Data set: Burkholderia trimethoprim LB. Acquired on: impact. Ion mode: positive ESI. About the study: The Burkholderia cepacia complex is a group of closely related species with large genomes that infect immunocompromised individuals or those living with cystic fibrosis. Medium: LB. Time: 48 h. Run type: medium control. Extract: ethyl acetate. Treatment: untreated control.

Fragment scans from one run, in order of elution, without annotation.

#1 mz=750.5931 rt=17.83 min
mass/charge   rel. int.
   413.2648        1000
   414.2680         233
   301.1401         151
   189.0157          36
   415.2692          25
   302.1427          22

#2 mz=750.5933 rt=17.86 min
mass/charge   rel. int.
   413.2647        1000
   414.2684         275
   301.1405         122
   415.2718          43
   189.0158          30

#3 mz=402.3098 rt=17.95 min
mass/charge   rel. int.
   118.0414        1000
   120.0384         153
   402.3133         149
   119.0445          77
    82.0646          51

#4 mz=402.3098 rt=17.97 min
mass/charge   rel. int.
   118.0414        1000
   402.3135         181
   120.0382         158
    82.0649          47

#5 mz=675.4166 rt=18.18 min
mass/charge   rel. int.
   675.4240        1000
   184.0729          26
   119.0864          21

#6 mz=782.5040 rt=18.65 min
mass/charge   rel. int.
   219.1739        1000
   260.1638         352
   782.5082         245
   217.1585         219
   346.1758         142
   303.1702         120
   220.1770         110
   261.1685          55

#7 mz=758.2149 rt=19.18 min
mass/charge   rel. int.
   758.2185        1000
   281.0506         666
   299.0608         622
   147.0648         543
   149.0446         437
   221.0831         401
    73.0461         398
   341.0165         360
   359.0287         320
   355.0688         295
   239.0948         235
   225.0414         223
   207.0320         216
   429.0886         171
   503.1068         171
   282.0518         165
   300.0608         154
   415.0357         151
   360.0276         130
   266.9987         128
   344.9755         117
   326.9644         113
   342.0174          95
   285.0084          92
   504.1071          87
   283.0501          86
   222.0835          84
   167.0553          79

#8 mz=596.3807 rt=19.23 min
mass/charge   rel. int.
   439.2034        1000
   383.1405         966
   551.3273         859
   596.3842         536
   327.0773         376
   552.3299         283
   440.2075         249
   384.1447         222
   495.2660         163
   328.0805          72
   441.2095          58
   496.2722          58
   553.3329          49
   129.0529          46
   251.0458          43

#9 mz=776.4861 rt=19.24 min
mass/charge   rel. int.
   119.0850        1000
   776.4924         297
   731.4344         100
   120.0880          73
   732.4342          53
   133.0645          52
   129.0540          42
   111.0433          37
   135.0807          30
   205.1066          28

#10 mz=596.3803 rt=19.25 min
mass/charge   rel. int.
   383.1409        1000
   439.2037        1000
   551.3287         827
   596.3865         605
   327.0783         400
   552.3327         290
   440.2073         281
   384.1437         216
   495.2667         144
   129.0542          75
   328.0818          66
   553.3357          56
   496.2688          48
   441.2101          48
   251.0481          46
   119.0857          35
   307.1087          33
   111.0448          31
   165.0410          24

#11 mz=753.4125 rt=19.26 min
mass/charge   rel. int.
   753.4189        1000
   147.0652          68
   281.0516          58
   299.0613          57
   341.0177          49
   149.0437          35
   359.0263          33

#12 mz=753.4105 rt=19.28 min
mass/charge   rel. int.
   753.4185        1000
   299.0620          61
   221.0838          58
   281.0501          57
   359.0276          49
   341.0183          49
   147.0645          47
    73.0466          43
   149.0443          42

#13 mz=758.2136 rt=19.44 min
mass/charge   rel. int.
   758.2191        1000
   281.0502         817
   147.0650         601
   299.0612         600
   149.0441         500
   221.0833         485
    73.0460         460
   341.0173         377
   359.0278         328
   355.0692         271
   239.0943         259
   225.0426         245
   207.0318         238
   503.1059         222
   282.0511         170
   415.0365         169
   429.0894         160
   266.9987         130
   326.9662         116
   285.0086         114
   360.0283         111
   300.0615         110
   148.0667          97
   222.0844          93
   344.9769          91
   283.0486          85
   223.0620          83
   504.1074          83

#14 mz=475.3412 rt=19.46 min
mass/charge   rel. int.
   193.0161        1000
   475.3444         725
   249.0784         378
   209.0113         223
   150.9693         217
   267.0889         180
   136.9537         166
   194.0164         161
   152.9486         150
   211.0278         137
   166.9639         129
   265.0750         121
   283.0841         109
   207.0320          81
   305.1421          69
   227.0217          69
   250.0793          69
   168.9434          66
   195.0141          63
   251.0939          59
   247.0634          56
   182.9600          53
   323.1532          49
   225.0059          37
   210.0114          36
   321.1346          35
   268.0897          34
   190.9997          32

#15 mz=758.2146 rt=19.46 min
mass/charge   rel. int.
   758.2190        1000
   281.0506         807
   299.0615         713
   147.0648         576
   221.0837         501
    73.0461         496
   149.0443         466
   341.0177         383
   359.0281         347
   239.0938         293
   355.0697         278
   225.0423         251
   503.1057         217
   207.0304         188
   282.0512         185
   326.9663         178
   300.0614         170
   429.0888         157
   344.9767         130
   415.0348         127
   285.0093         126
   266.9998         121
   342.0190         105
   360.0286         103
   504.1082          96
   222.0839          92
   283.0478          85
   148.0662          80

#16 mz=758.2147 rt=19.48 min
mass/charge   rel. int.
   281.0508        1000
   758.2201         906
   147.0651         759
   299.0612         737
   149.0445         664
   221.0844         607
    73.0462         592
   341.0176         521
   359.0290         384
   225.0426         320
   355.0698         312
   239.0954         297
   207.0319         294
   282.0516         239
   503.1073         204
   326.9654         194
   415.0365         179
   300.0632         175
   344.9756         152
   266.9984         148
   429.0876         144
   342.0179         131
   285.0098         124
   222.0846         120
   283.0481         107
   504.1070          93
   356.0695          93
   360.0286          90

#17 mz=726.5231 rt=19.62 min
mass/charge   rel. int.
   119.0848        1000
   726.5286         187
   120.0883          89
   681.4708          74
   129.0537          65
   135.0795          49
   111.0432          48
    91.0537          36
   682.4742          28
   133.0641          28
   107.0849          15
    95.0852          13
    83.0483          11
   117.0694          10

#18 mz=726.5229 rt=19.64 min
mass/charge   rel. int.
   119.0851        1000
   726.5292         196
   120.0885          94
   681.4701          66
   129.0543          62
   135.0800          49
   111.0433          45
    91.0540          33
   682.4753          28
   133.0644          25
    83.0485          15
   107.0854          14
    95.0851          12

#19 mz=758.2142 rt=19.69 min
mass/charge   rel. int.
   281.0511        1000
   758.2204         812
   147.0652         785
   299.0616         699
   149.0449         653
   221.0843         643
    73.0464         622
   341.0181         494
   359.0288         418
   225.0428         312
   239.0949         278
   355.0693         270
   207.0325         238
   282.0526         220
   415.0359         195
   342.0187         170
   266.9980         162
   300.0622         162
   503.1067         160
   344.9764         151
   326.9657         146
   360.0284         129
   167.0550         121
   429.0882         117
   283.0486         116
   285.0084         112
   301.0604          96
   148.0668          91

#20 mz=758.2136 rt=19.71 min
mass/charge   rel. int.
   281.0506        1000
   758.2201         861
   147.0650         827
   299.0617         807
    73.0463         793
   149.0443         645
   221.0838         597
   341.0172         488
   359.0276         437
   239.0947         344
   225.0423         317
   355.0707         287
   207.0321         276
   282.0521         239
   415.0363         236
   300.0630         211
   503.1072         199
   266.9990         173
   344.9783         163
   326.9669         149
   360.0290         140
   342.0190         140
   285.0089         126
   222.0854         118
   283.0487         115
   429.0891         113
   343.0153         113
   167.0549         108

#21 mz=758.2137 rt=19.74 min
mass/charge   rel. int.
   281.0513        1000
   147.0653         782
   758.2224         765
   299.0622         737
   221.0840         661
    73.0463         646
   149.0446         605
   341.0184         555
   359.0284         442
   225.0428         348
   207.0323         332
   355.0705         311
   239.0941         281
   282.0518         194
   415.0378         190
   266.9991         166
   503.1089         166
   429.0891         153
   300.0623         149
   344.9763         144
   285.0093         138
   342.0184         136
   326.9662         134
   283.0494         118
   167.0553         112
   222.0855         110
   356.0718         109
   360.0293         105

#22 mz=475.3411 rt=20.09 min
mass/charge   rel. int.
   475.3471        1000
   193.0172         830
   249.0802         332
   150.9699         197
   211.0276         193
   194.0169         177
   267.0906         171
   136.9539         166
   166.9651         159
   265.0756         136
   209.0113         133
   283.0858         107
   152.9497         104
   305.1425         104
   207.0326          90
   195.0170          85
   182.9598          76
   227.0237          65
   250.0806          64
   268.0910          60
   339.1474          48

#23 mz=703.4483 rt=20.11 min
mass/charge   rel. int.
   703.4573        1000
   419.1831          19

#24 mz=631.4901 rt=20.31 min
mass/charge   rel. int.
   474.3161        1000
   586.4409         741
   418.2527         313
   587.4441         304
   475.3192         293
   530.3798         188
   362.1920          86
   419.2565          72
   531.3802          62
   588.4495          44
   476.3243          38
   324.2097          31

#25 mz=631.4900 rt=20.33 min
mass/charge   rel. int.
   474.3151        1000
   586.4397         820
   418.2520         371
   475.3184         303
   587.4431         297
   530.3790         228
   362.1889          88
   419.2575          77
   531.3810          73
   588.4443          59
   476.3202          35
   324.2083          35
   631.4960          35
   282.1641          26

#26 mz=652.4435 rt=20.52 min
mass/charge   rel. int.
   495.2670        1000
   607.3931         736
   439.2043         722
   652.4507         648
   496.2714         348
   608.3958         295
   383.1417         249
   440.2070         208
   551.3312         200
   497.2771          52

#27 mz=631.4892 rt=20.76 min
mass/charge   rel. int.
   474.3149        1000
   586.4387         836
   418.2523         425
   587.4421         339
   475.3182         314
   530.3772         222
   419.2554          96
   362.1907          88
   531.3818          84
   476.3205          57
   588.4484          53
   631.4957          37
   363.1823          34
   324.2102          32

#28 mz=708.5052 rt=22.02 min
mass/charge   rel. int.
   708.5106        1000
   495.2667         994
   663.4523         674
   551.3288         451
   439.2046         293
   664.4568         279
   496.2698         274
   552.3349         174
   607.3906         160
   665.4594          75
   608.3939          62
   440.2086          52
   497.2700          38
   383.1400          35

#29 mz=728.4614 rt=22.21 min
mass/charge   rel. int.
   685.4357        1000
   686.4388         644
   687.4431         156
   691.4131          27

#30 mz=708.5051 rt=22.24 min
mass/charge   rel. int.
   495.2664        1000
   708.5108         531
   551.3287         440
   663.4534         417
   496.2693         299
   439.2038         260
   664.4570         188
   552.3317         172
   607.3921         105
   440.2067          64
   608.3961          51
   497.2737          38
   383.1407          38
   665.4594          35
   553.3356          22
   363.1721          12

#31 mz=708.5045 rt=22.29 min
mass/charge   rel. int.
   495.2663        1000
   708.5101         510
   551.3287         474
   663.4523         423
   496.2698         330
   439.2037         261
   552.3322         181
   664.4569         177
   607.3912         126
   440.2081          65
   608.3943          55
   497.2724          43
   383.1410          40
   665.4608          37
   553.3359          31
   363.1717          12

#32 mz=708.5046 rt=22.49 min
mass/charge   rel. int.
   495.2660        1000
   708.5109         499
   551.3290         478
   663.4526         408
   496.2693         315
   439.2037         275
   552.3329         168
   664.4568         165
   607.3921         118
   440.2066          71
   608.3942          51
   497.2730          49
   383.1408          47
   665.4596          36
   553.3351          28
   363.1729          15

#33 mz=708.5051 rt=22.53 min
mass/charge   rel. int.
   495.2658        1000
   708.5099         521
   551.3284         471
   663.4520         400
   496.2692         315
   439.2034         259
   664.4565         168
   552.3322         166
   607.3913         123
   440.2072          64
   608.3954          48
   497.2737          41
   383.1409          40
   665.4588          37
   553.3347          31
   363.1718          15
   441.2116          12

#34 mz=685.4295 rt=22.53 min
mass/charge   rel. int.
   685.4343        1000

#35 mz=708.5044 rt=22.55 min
mass/charge   rel. int.
   495.2661        1000
   708.5106         501
   551.3282         446
   663.4525         370
   496.2696         305
   439.2029         279
   664.4567         167
   552.3316         167
   607.3914         112
   440.2077          71
   383.1405          46
   608.3946          44
   497.2722          43
   665.4600          32
   553.3360          28
   363.1719          13
   441.2098          10

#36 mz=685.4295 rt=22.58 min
mass/charge   rel. int.
   685.4343        1000

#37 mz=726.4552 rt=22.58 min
mass/charge   rel. int.
   685.4345        1000
   686.4374         437
   687.4408         106
   664.4581          17

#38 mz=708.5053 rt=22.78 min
mass/charge   rel. int.
   495.2659        1000
   708.5093         751
   663.4518         540
   551.3275         470
   496.2691         346
   439.2031         282
   664.4559         213
   552.3315         184
   607.3924         140
   440.2073          93
   497.2724          71
   608.3961          65
   383.1400          42

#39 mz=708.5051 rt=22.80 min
mass/charge   rel. int.
   495.2665        1000
   708.5092         793
   551.3293         524
   663.4513         523
   496.2684         324
   439.2041         319
   664.4551         233
   552.3317         168
   607.3879         103
   440.2054          85
   608.3921          78
   665.4580          53

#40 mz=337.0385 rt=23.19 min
mass/charge   rel. int.
   131.0008        1000
   151.0071         667
   244.9939         497
   149.0117         302
   263.0048         240
   169.0184          97
   112.9903          63
    98.9750          32
   132.0040          28

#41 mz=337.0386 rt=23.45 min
mass/charge   rel. int.
   131.0009        1000
   151.0068         572
   244.9941         517
   263.0042         264
   149.0116         256
   169.0176         117
   112.9908          55
   245.9973          38
   132.0045          34
   167.0227          30
    98.9750          28

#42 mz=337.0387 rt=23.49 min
mass/charge   rel. int.
   131.0013        1000
   151.0078         650
   244.9941         579
   263.0051         321
   149.0119         275
   169.0185          92
   112.9912          48
   132.0042          38
